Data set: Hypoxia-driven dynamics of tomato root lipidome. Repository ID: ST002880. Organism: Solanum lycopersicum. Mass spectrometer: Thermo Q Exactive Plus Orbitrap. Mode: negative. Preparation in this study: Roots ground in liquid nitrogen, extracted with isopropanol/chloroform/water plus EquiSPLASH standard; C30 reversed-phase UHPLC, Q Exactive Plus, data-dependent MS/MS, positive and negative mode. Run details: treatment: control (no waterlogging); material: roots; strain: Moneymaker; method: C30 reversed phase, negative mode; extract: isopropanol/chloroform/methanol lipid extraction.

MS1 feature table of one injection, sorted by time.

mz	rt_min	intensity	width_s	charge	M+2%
818.5546	9.38	8.7e4	21	1	-
113.0238	9.41	1.6e5	8	-	-
112.9976	9.41	7.6e4	10	-	-
633.4373	9.41	6.2e4	16	-	-
163.8964	9.41	5.7e4	32	-	-
789.4800	9.44	4.2e5	13	1	15
147.9201	9.44	2.2e5	40	-	-
669.4588	9.49	1.7e5	14	1	-
842.5554	9.49	7.2e4	21	1	-
588.4308	9.49	6.8e4	16	1	-
196.8538	9.49	5.5e4	29	-	-
608.3936	9.52	1.4e5	14	1	-
816.5404	9.52	9.8e4	14	1	-
257.9086	9.52	9.4e4	32	-	-
697.4899	9.54	2.4e5	13	1	-
332.8267	9.54	1.6e5	29	-	-
112.9805	9.54	1.5e5	29	-	-
200.8509	9.54	7.3e4	32	-	-
331.8288	9.54	5.9e4	32	-	-
417.8760	9.54	5.8e4	27	-	-
808.5138	9.54	5.6e4	11	-	-
127.0387	9.57	1.1e5	10	-	-
113.0242	9.57	7.9e4	13	-	-
341.3062	9.60	8.9e4	14	-	-
841.4875	9.60	7.2e4	10	1	-
251.8853	9.60	5.8e4	195	-	-
607.4219	9.63	1.8e5	13	1	-
112.9801	9.65	1.9e5	32	-	-
158.9809	9.65	8.1e4	24	-	-
226.9781	9.68	4.0e5	56	-	-
112.9454	9.68	1.6e5	72	-	-
730.5029	9.68	7.0e4	27	1	-
765.4718	9.73	1.8e5	14	1	16
112.9875	9.76	1.4e5	92	-	-
762.4720	9.76	1.3e5	14	1	-
261.9142	9.76	1.2e5	123	-	-
803.1972	9.78	1.8e5	10	1	59
158.9812	9.78	9.7e4	18	-	-
655.4795	9.78	5.7e4	11	1	-
796.5140	9.81	2.0e5	16	1	17
728.4873	9.81	1.1e5	13	1	-
683.4743	9.84	3.8e5	13	1	13
138.0185	9.84	2.4e5	224	-	-
193.9309	9.84	5.8e4	61	-	-
619.4218	9.86	3.1e5	14	1	10
260.9163	9.86	6.1e4	35	-	-
115.9151	9.89	1.2e5	19	-	-
115.9601	9.89	1.1e5	18	-	-
158.9676	9.89	1.0e5	18	-	-
157.9000	9.89	8.2e4	90	-	-
144.9795	9.89	5.7e4	22	-	-
117.9177	9.92	5.2e5	16	-	-
829.4877	9.92	9.2e4	13	1	-
159.0406	9.92	8.5e4	16	-	-
100.9245	9.94	3.7e5	16	1	-
112.9460	9.94	1.6e5	21	-	-
115.8795	9.94	1.1e5	19	-	-
115.9237	9.94	1.1e5	30	-	-
158.9104	9.94	8.0e4	22	-	-
114.9327	9.97	4.7e5	40	-	-
198.8637	9.97	8.1e4	14	-	-
905.4743	9.97	7.0e4	10	1	-
144.9281	9.97	6.1e4	19	-	-
116.9688	9.97	5.8e4	54	-	-
859.4830	9.97	5.3e4	6	-	-
127.0388	10.00	1.2e5	29	-	-
115.9591	10.00	9.4e4	27	-	-
159.0388	10.00	8.3e4	32	-	-
144.9164	10.00	6.9e4	14	-	-
112.9977	10.02	8.0e4	21	-	-
115.9159	10.02	7.0e4	13	-	-
590.4463	10.02	6.0e4	18	-	-
116.8867	10.02	5.7e4	19	-	-
711.5054	10.02	5.4e4	16	-	-
633.4371	10.05	1.6e5	8	1	-
257.9085	10.05	9.2e4	17	-	-
477.3950	10.08	6.6e4	16	-	-
146.9223	10.10	3.3e5	66	-	-
113.0230	10.10	2.5e5	32	-	-
597.1888	10.10	1.7e5	16	-	-
551.1988	10.10	1.4e5	14	1	-
437.2057	10.10	7.4e4	21	-	-
550.3881	10.13	1.9e5	14	1	-
638.4404	10.13	1.8e5	12	1	-
708.4615	10.13	1.1e5	15	1	-
112.9806	10.15	1.6e5	39	-	-
669.4955	10.20	9.8e4	13	1	-
839.4985	10.21	3.6e5	15	1	21
762.5151	10.23	6.3e4	8	-	-
971.4583	10.23	5.5e4	13	1	-
697.4898	10.24	4.6e5	13	1	10
112.9804	10.24	1.5e5	23	-	-
127.0387	10.24	9.7e4	16	-	-
817.4874	10.26	2.8e5	15	1	20
109.1779	10.29	1.3e5	13	-	-
384.2629	10.29	5.6e4	16	-	-
109.0664	10.32	2.3e5	13	-	-
109.0643	10.32	5.9e4	13	-	-
114.9327	10.35	3.9e5	11	-	-
691.4350	10.35	1.8e5	29	1	-
608.3935	10.35	1.1e5	12	1	-
112.9976	10.37	8.8e4	12	-	-
115.9246	10.37	6.8e4	11	-	-
115.8785	10.40	1.1e5	44	-	-
160.9901	10.40	8.3e4	57	-	-
144.8658	10.40	6.7e4	16	-	-
144.9162	10.40	6.2e4	24	-	-
787.5002	10.40	6.2e4	12	-	-
116.8860	10.40	6.2e4	17	-	-
222.8778	10.43	5.6e5	13	-	-
142.9278	10.43	5.4e5	55	-	-
621.4374	10.43	5.0e5	13	1	10
136.8904	10.43	4.0e5	10	-	-
216.8791	10.43	3.6e5	11	-	-
219.8782	10.43	3.5e5	13	-	-
259.9007	10.43	3.0e5	11	-	-
224.8799	10.43	2.5e5	13	-	-
218.8775	10.43	2.1e5	14	-	-
160.9174	10.43	2.0e5	54	-	-
201.8584	10.43	1.7e5	11	-	-
188.8869	10.43	1.5e5	11	-	-
336.8557	10.43	1.5e5	13	-	-
135.8936	10.43	1.4e5	11	-	-
159.8929	10.43	1.1e5	56	-	-
186.8873	10.43	1.1e5	11	-	-
780.4831	10.43	1.1e5	10	1	-
838.4336	10.43	1.0e5	8	1	-
118.9315	10.43	9.1e4	55	-	-
192.8897	10.43	9.0e4	11	-	-
198.8638	10.43	8.9e4	11	-	-
189.8882	10.43	8.7e4	13	-	-
212.8491	10.43	7.7e4	11	-	-
338.8578	10.43	7.1e4	10	-	-
116.9315	10.43	7.0e4	51	-	-
116.9235	10.43	6.8e4	13	-	-
158.8921	10.43	6.6e4	13	-	-
132.8990	10.43	6.2e4	11	-	-
220.8771	10.45	3.8e5	13	-	-
190.8876	10.45	2.2e5	14	-	-
221.8784	10.45	2.1e5	16	-	-
162.8924	10.45	1.9e5	55	-	-
187.8881	10.45	1.5e5	24	-	-
184.8890	10.45	1.4e5	18	-	-
256.9063	10.45	1.3e5	11	-	-
115.9236	10.45	1.2e5	48	-	-
333.8561	10.45	9.9e4	13	-	-
334.8548	10.45	9.5e4	14	-	-
260.8991	10.45	8.8e4	11	-	-
330.8570	10.45	8.6e4	11	-	-
335.8560	10.45	7.7e4	11	-	-
144.9283	10.45	6.8e4	11	-	-
209.8494	10.45	5.4e4	19	-	-
806.4980	10.48	4.1e5	14	1	13
157.9000	10.48	1.1e5	31	-	-
112.9803	10.53	1.6e5	19	-	-
836.5080	10.53	8.6e4	8	-	-
810.5296	10.56	2.8e5	13	1	13
114.9885	10.56	1.3e5	230	-	-
204.8820	10.56	6.5e4	42	-	-
574.4512	10.56	6.0e4	8	-	-
591.4303	10.59	3.8e5	10	1	-
158.9675	10.59	8.5e4	24	-	-
883.4067	10.59	7.5e4	13	1	-
643.1787	10.62	2.1e5	24	1	-
112.9803	10.62	1.8e5	32	-	-
583.1365	10.62	7.0e4	21	1	-
789.5163	10.64	2.2e5	11	1	-
597.1890	10.64	2.0e5	21	1	-
437.2057	10.64	1.1e5	18	-	-
843.5031	10.64	1.0e5	8	1	-
160.8916	10.67	1.4e5	56	-	-
158.9812	10.67	9.2e4	35	-	-
158.8921	10.67	7.1e4	43	-	-
183.8971	10.67	7.1e4	51	-	-
772.5138	10.70	5.5e5	13	1	15
112.9458	10.70	1.6e5	27	-	-
118.9351	10.70	1.3e5	57	-	-
127.0388	10.70	1.1e5	50	-	-
711.5059	10.70	8.1e4	13	1	-
784.5138	10.70	8.0e4	21	1	-
144.8656	10.70	5.7e4	26	-	-
226.9781	10.72	3.6e5	35	-	-
115.9148	10.72	9.7e4	16	-	-
206.8827	10.72	7.7e4	43	-	-
100.9447	10.72	5.4e4	40	-	-
100.9245	10.75	3.8e5	35	-	-
131.9144	10.75	2.0e5	58	-	-
303.8985	10.75	1.9e5	50	-	-
805.4867	10.75	1.8e5	8	1	-
729.4717	10.75	1.5e5	14	1	-
160.9345	10.75	1.3e5	50	-	-
158.9675	10.75	8.8e4	29	-	-
353.2124	10.75	7.0e4	111	-	-
119.9230	10.75	6.7e4	43	-	-
144.9162	10.75	6.3e4	10	-	-
112.9908	10.75	5.5e4	96	-	-
117.9177	10.78	4.9e5	35	-	-
117.9237	10.78	1.5e5	48	-	-
156.8938	10.78	1.3e5	55	-	-
115.9602	10.78	1.2e5	27	-	-
159.0397	10.78	8.4e4	46	-	-
559.4028	10.78	6.5e4	13	-	-
116.9683	10.78	6.4e4	51	-	-
144.9280	10.78	6.1e4	13	-	-
144.9793	10.80	5.6e4	37	-	-
618.4774	10.86	3.1e5	16	1	10
199.8504	10.86	2.1e5	51	-	-
842.5553	10.86	6.3e4	8	1	-
322.7977	10.86	6.0e4	37	-	-
778.5032	10.88	4.8e5	13	1	12
147.9201	10.88	2.2e5	177	-	-
824.5452	10.88	1.8e5	11	1	-
332.8266	10.88	1.2e5	38	-	-
115.8793	10.88	1.1e5	22	-	-
144.9281	10.88	6.2e4	22	-	-
116.8866	10.88	5.8e4	29	-	-
417.8759	10.88	5.5e4	40	-	-
213.9102	10.91	1.8e5	53	-	-
158.9092	10.91	7.6e4	38	-	-
200.8507	10.91	5.7e4	32	-	-
342.8550	10.94	2.6e5	50	-	-
341.8574	10.94	2.2e5	51	-	-
210.9159	10.94	9.6e4	53	-	-
343.8525	10.94	8.8e4	30	-	-
257.9084	10.94	7.1e4	53	-	-
331.8288	10.94	5.8e4	30	-	-
112.9807	10.96	1.7e5	28	-	-
261.9141	10.96	9.7e4	53	-	-
117.9177	10.99	5.1e5	21	-	-
722.4773	10.99	3.2e5	14	1	11
113.0229	10.99	2.4e5	13	-	-
752.5237	10.99	1.7e5	11	1	-
158.9816	10.99	1.0e5	11	-	-
113.9876	11.02	5.6e5	50	-	-
146.9266	11.02	1.3e5	55	-	-
128.9273	11.02	1.2e5	55	-	-
957.5790	11.02	8.9e4	13	1	-
340.8595	11.02	8.2e4	37	-	-
251.8853	11.02	6.0e4	35	-	-
130.9277	11.04	3.1e5	27	-	-
112.9805	11.04	2.0e5	29	-	-
113.0239	11.04	1.3e5	14	-	-
793.5121	11.04	1.3e5	13	-	-
115.9153	11.04	1.2e5	22	-	-
158.9677	11.04	9.7e4	13	-	-
112.9978	11.04	7.7e4	30	-	-
144.9163	11.04	7.0e4	26	-	-
159.0407	11.04	6.4e4	18	-	-
118.9228	11.07	5.5e5	27	-	-
101.9323	11.07	5.2e5	27	-	-
114.9327	11.07	4.4e5	6	-	-
717.4716	11.07	2.4e5	14	1	-
134.9206	11.07	1.7e5	57	-	-
102.9305	11.07	1.4e5	55	-	-
115.9605	11.07	1.2e5	16	-	-
116.9237	11.07	8.5e4	43	-	-
248.9603	11.07	7.3e4	24	-	-
564.4037	11.07	6.6e4	11	-	-
684.4612	11.10	4.4e5	13	1	10
100.9245	11.10	3.9e5	21	-	-
118.9255	11.10	2.8e5	30	-	-
744.5271	11.10	2.1e5	14	1	18
160.9782	11.10	1.7e5	55	-	-
456.2188	11.10	1.1e5	11	1	-
696.4614	11.10	1.1e5	14	1	-
158.9102	11.10	8.5e4	13	-	-
144.8663	11.10	6.6e4	16	-	-
526.4477	11.12	1.4e5	11	-	-
145.9256	11.12	1.4e5	55	-	-
527.4521	11.12	8.7e4	8	-	-
594.4352	11.12	7.6e4	14	1	-
640.4258	11.12	7.2e4	8	-	-
411.2208	11.12	7.1e4	10	-	-
115.9405	11.12	6.5e4	53	-	-
920.5956	11.15	3.7e5	16	1	22
794.4973	11.15	2.7e5	13	1	-
112.9802	11.15	1.8e5	21	-	-
112.9444	11.15	1.4e5	10	-	-
741.4715	11.15	1.1e5	13	1	-
144.9587	11.15	8.3e4	51	-	-
652.4564	11.18	3.5e5	13	1	-
841.5136	11.18	2.3e5	14	1	21
623.4526	11.18	7.2e4	13	1	-
776.5535	11.20	3.5e5	11	1	12
551.1989	11.20	1.3e5	45	1	-
725.5214	11.20	6.7e4	10	-	-
710.4768	11.26	1.4e5	17	1	-
892.5317	11.28	5.8e4	14	1	-
973.4756	11.31	9.8e4	14	1	24
714.5086	11.33	5.4e4	8	-	-
764.5265	11.36	6.0e4	8	1	-
972.4765	11.36	5.8e4	16	-	-
825.3174	11.36	5.7e4	15	1	-
814.5162	11.38	6.9e4	14	1	-
823.7917	11.38	5.4e4	11	1	-
888.5173	11.39	1.9e5	12	1	-
877.2157	11.43	3.4e5	6	1	71
239.0594	11.43	9.8e4	7	-	-
836.5177	11.43	5.4e4	6	-	-
887.5140	11.44	3.1e5	12	-	-
636.4248	11.44	8.1e4	12	1	-
945.5797	11.44	6.2e4	7	1	-
933.5042	11.46	2.9e5	6	1	28
146.9223	11.49	3.2e5	113	-	-
575.4354	11.49	6.0e4	11	1	-
113.0230	11.51	2.4e5	23	-	-
231.9314	11.51	2.2e5	65	-	-
789.5154	11.51	1.6e5	8	1	-
112.9799	11.54	1.7e5	14	-	-
206.9722	11.54	1.0e5	17	-	-
739.4560	11.54	8.3e4	13	1	-
115.9149	11.54	7.0e4	27	-	-
115.9595	11.54	6.9e4	24	-	-
770.4989	11.57	1.4e5	8	-	-
908.4398	11.57	7.0e4	8	1	-
213.9103	11.57	6.4e4	19	-	-
340.8596	11.57	5.4e4	14	-	-
226.9781	11.59	1.8e5	11	-	-
782.4981	11.59	1.7e5	10	1	-
342.8550	11.59	1.6e5	10	-	-
112.9462	11.59	1.5e5	12	-	-
341.8574	11.59	1.0e5	13	-	-
655.4345	11.59	6.2e4	14	1	-
158.9675	11.59	5.9e4	13	-	-
258.9008	11.62	3.8e5	13	-	-
145.9301	11.62	2.1e5	35	-	-
200.8582	11.62	2.0e5	11	-	-
112.9801	11.62	1.8e5	48	-	-
710.4767	11.62	1.2e5	17	-	-
437.2059	11.62	9.9e4	11	1	-
838.5242	11.62	9.9e4	11	1	-
160.9344	11.62	9.7e4	13	-	-
180.9726	11.62	9.5e4	13	-	-
199.8503	11.62	9.4e4	11	-	-
407.1689	11.62	7.8e4	11	-	-
115.9158	11.62	7.1e4	14	-	-
303.8985	11.62	6.4e4	13	-	-
819.5008	11.65	3.8e5	10	1	16
812.5452	11.65	2.9e5	16	1	15
597.1886	11.65	1.8e5	10	1	-
765.5164	11.65	1.8e5	11	1	-
112.9449	11.65	1.6e5	21	-	-
643.1785	11.65	1.4e5	13	1	15
160.8916	11.65	9.8e4	19	-	-
551.1986	11.65	8.7e4	10	1	-
259.9006	11.65	7.4e4	13	-	-
740.5249	11.65	5.6e4	13	1	-
561.4197	11.70	8.4e4	13	1	-
369.3374	11.73	2.3e5	13	1	-
791.5316	11.76	1.8e5	16	1	17
885.4222	11.76	1.3e5	16	-	-
740.5062	11.76	5.5e4	6	-	-
736.5615	11.78	1.1e5	16	1	-
735.8469	11.80	5.6e4	11	-	-
836.4170	11.83	9.9e4	13	1	-
886.4232	11.83	7.5e4	18	-	-
884.4227	11.83	6.9e4	16	-	-
737.1539	11.83	5.7e4	11	-	-
843.4124	11.85	1.1e5	13	1	-
731.4875	11.89	2.2e5	15	1	-
479.3742	11.89	1.4e5	13	1	-
127.0388	11.89	1.2e5	74	-	-
728.4874	11.89	8.0e4	10	-	-
769.5031	11.92	5.4e5	8	1	12
829.5133	11.92	1.7e5	13	1	-
384.2627	11.92	8.4e4	50	-	-
740.4873	11.95	5.0e5	11	1	14
158.9806	11.95	7.0e4	26	-	-
775.5329	11.97	4.3e5	21	-	-
158.9687	11.97	9.6e4	10	-	-
100.9245	12.00	2.8e5	38	-	-
158.9090	12.00	8.8e4	31	-	-
115.9233	12.00	7.1e4	53	-	-
135.8936	12.00	5.9e4	50	-	-
790.5687	12.00	5.6e4	13	-	-
160.9728	12.03	4.9e5	35	-	-
815.4606	12.03	9.2e4	14	1	-
115.9248	12.03	7.4e4	27	-	-
848.4392	12.03	6.5e4	13	-	-
144.9587	12.03	5.9e4	34	-	-
383.2594	12.05	2.9e5	39	-	-
754.5032	12.05	1.9e5	13	1	-
159.0388	12.05	9.5e4	32	-	-
776.5359	12.08	2.2e5	18	1	-
145.9225	12.11	5.6e5	6	-	-
748.5141	12.11	5.2e5	14	1	27
858.4679	12.11	2.3e5	16	1	38
113.0230	12.11	2.0e5	22	-	-
870.5257	12.11	1.6e5	14	1	-
812.4613	12.11	7.1e4	18	1	-
118.9351	12.13	1.2e5	36	-	-
159.0407	12.13	8.8e4	32	-	-
997.6110	12.13	8.2e4	11	1	-
133.9224	12.16	5.0e5	45	1	-
483.1957	12.16	6.1e4	24	-	-
130.9277	12.19	2.4e5	31	-	-
101.9400	12.19	8.4e4	27	-	-
783.5999	12.19	8.2e4	11	1	-
190.9205	12.19	6.0e4	32	-	-
597.1889	12.21	2.2e5	19	1	8
